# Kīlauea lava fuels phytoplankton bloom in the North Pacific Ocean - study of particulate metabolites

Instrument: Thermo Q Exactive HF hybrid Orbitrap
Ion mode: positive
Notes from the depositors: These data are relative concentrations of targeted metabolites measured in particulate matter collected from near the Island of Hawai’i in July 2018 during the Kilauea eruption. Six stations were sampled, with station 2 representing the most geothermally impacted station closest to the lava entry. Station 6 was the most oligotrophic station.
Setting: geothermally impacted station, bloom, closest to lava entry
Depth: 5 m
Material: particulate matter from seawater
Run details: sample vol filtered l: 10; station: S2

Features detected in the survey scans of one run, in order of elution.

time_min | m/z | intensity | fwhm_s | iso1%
6.69 | 343.212 | 7.3e4 | 3 | -
6.69 | 427.099 | 4.7e4 | 3 | -
6.69 | 469.085 | 4.0e4 | 2 | -
6.70 | 248.165 | 5.8e5 | 3 | 15
6.70 | 111.021 | 4.6e5 | 2 | -
6.70 | 395.161 | 3.0e5 | 3 | 18
6.70 | 340.260 | 1.9e5 | 3 | 36
6.70 | 138.995 | 1.5e5 | 487 | -
6.70 | 679.512 | 1.1e5 | 2 | 36
6.70 | 452.153 | 9.8e4 | 3 | -
6.70 | 464.130 | 7.0e4 | 3 | -
6.70 | 417.143 | 4.7e4 | 3 | -
6.70 | 94.546 | 1.7e5 | 5 | -
6.70 | 205.086 | 6.8e4 | 3 | -
6.71 | 395.434 | 4.6e4 | 1 | -
6.71 | 770.888 | 7.7e5 | 3 | 79
6.71 | 514.261 | 1.1e5 | 2 | 90
6.71 | 588.360 | 9.8e4 | 3 | -
6.71 | 526.910 | 4.4e4 | 2 | 75
6.72 | 455.341 | 7.0e4 | 2 | -
6.73 | 95.050 | 3.7e5 | 10 | -
6.73 | 98.995 | 9.8e4 | 408 | -
6.73 | 111.092 | 7.8e4 | 2 | -
6.73 | 169.009 | 7.1e4 | 46 | -
6.73 | 431.770 | 4.4e4 | 5 | -
6.74 | 260.186 | 4.7e4 | 4 | -
6.74 | 412.797 | 5.4e5 | 5 | 43
6.74 | 188.563 | 1.9e5 | 2 | -
6.74 | 423.788 | 6.3e4 | 5 | -
6.74 | 306.720 | 4.7e4 | 2 | -
6.74 | 99.014 | 4.1e4 | 4 | -
6.75 | 462.833 | 4.6e4 | 4 | -
6.75 | 462.349 | 7.7e4 | 4 | 66
6.75 | 270.728 | 4.5e4 | 2 | -
6.76 | 111.021 | 4.8e5 | 4 | -
6.76 | 431.226 | 2.9e5 | 2 | 17
6.76 | 409.243 | 1.3e5 | 3 | 20
6.76 | 454.301 | 7.3e4 | 2 | -
6.76 | 424.317 | 9.0e4 | 8 | 27
6.76 | 529.818 | 4.8e4 | 2 | -
6.77 | 94.547 | 1.7e5 | 7 | -
6.77 | 462.331 | 8.9e4 | 4 | -
6.78 | 404.799 | 6.7e4 | 4 | -
6.78 | 111.522 | 5.0e4 | 6 | -
6.78 | 712.486 | 4.1e4 | 5 | -
6.79 | 356.747 | 1.1e5 | 3 | 37
6.79 | 260.149 | 4.1e4 | 23 | -
6.79 | 188.563 | 2.0e5 | 6 | -
6.80 | 111.021 | 5.1e5 | 6 | -
6.80 | 340.260 | 1.0e5 | 3 | -
6.80 | 554.428 | 8.7e4 | 3 | -
6.80 | 455.341 | 5.8e4 | 3 | -
6.80 | 445.328 | 5.0e4 | 2 | 73
6.81 | 277.718 | 6.5e4 | 3 | 41
6.82 | 632.386 | 5.3e4 | 2 | -
6.82 | 102.027 | 6.1e4 | 4 | -
6.82 | 197.020 | 4.5e4 | 9 | -
6.83 | 95.050 | 3.4e5 | 1 | -
6.84 | 214.986 | 4.0e4 | 15 | -
6.84 | 307.118 | 6.9e5 | 3 | 17
6.85 | 525.389 | 2.3e5 | 2 | 58
6.85 | 102.042 | 5.5e4 | 7 | -
6.85 | 350.595 | 4.8e4 | 3 | 48
6.86 | 95.050 | 3.4e5 | 3 | -
6.86 | 462.331 | 4.7e4 | 3 | 60
6.87 | 94.546 | 1.9e5 | 7 | -
6.87 | 462.349 | 1.7e5 | 3 | 57
6.88 | 445.328 | 6.2e4 | 4 | -
6.88 | 411.789 | 4.0e4 | 2 | -
6.89 | 308.569 | 4.1e4 | 3 | -
6.89 | 156.991 | 2.0e5 | 4 | -
6.89 | 111.522 | 5.0e4 | 5 | -
6.90 | 355.739 | 4.6e4 | 2 | -
6.91 | 111.021 | 5.0e5 | 5 | -
6.91 | 475.252 | 1.6e5 | 2 | 21
6.91 | 453.270 | 1.1e5 | 2 | -
6.91 | 333.252 | 8.4e4 | 2 | 45
6.91 | 498.328 | 6.2e4 | 2 | -
6.91 | 135.097 | 4.7e4 | 3 | -
6.91 | 346.757 | 4.0e4 | 2 | -
6.91 | 412.797 | 3.1e5 | 2 | 40
6.91 | 133.084 | 1.3e5 | 3 | -
6.91 | 301.179 | 4.2e4 | 3 | -
6.92 | 134.090 | 1.1e5 | 3 | -
6.92 | 389.278 | 5.5e4 | 4 | -
6.93 | 525.389 | 1.8e5 | 3 | 54
6.93 | 394.207 | 5.7e4 | 3 | -
6.93 | 197.020 | 4.5e4 | 2 | -
6.94 | 188.563 | 1.9e5 | 6 | -
6.94 | 356.747 | 1.4e5 | 2 | 43
6.95 | 340.260 | 6.0e4 | 3 | 55
6.95 | 363.195 | 4.7e4 | 3 | -
6.95 | 399.273 | 4.6e4 | 2 | -
6.95 | 99.014 | 4.1e4 | 7 | -
6.96 | 111.021 | 5.3e5 | 3 | -
6.96 | 480.330 | 4.6e4 | 6 | -
6.96 | 469.339 | 5.0e5 | 6 | 50
6.96 | 156.991 | 2.2e5 | 4 | -
6.96 | 163.075 | 1.2e5 | 4 | -
6.97 | 181.122 | 5.6e4 | 5 | -
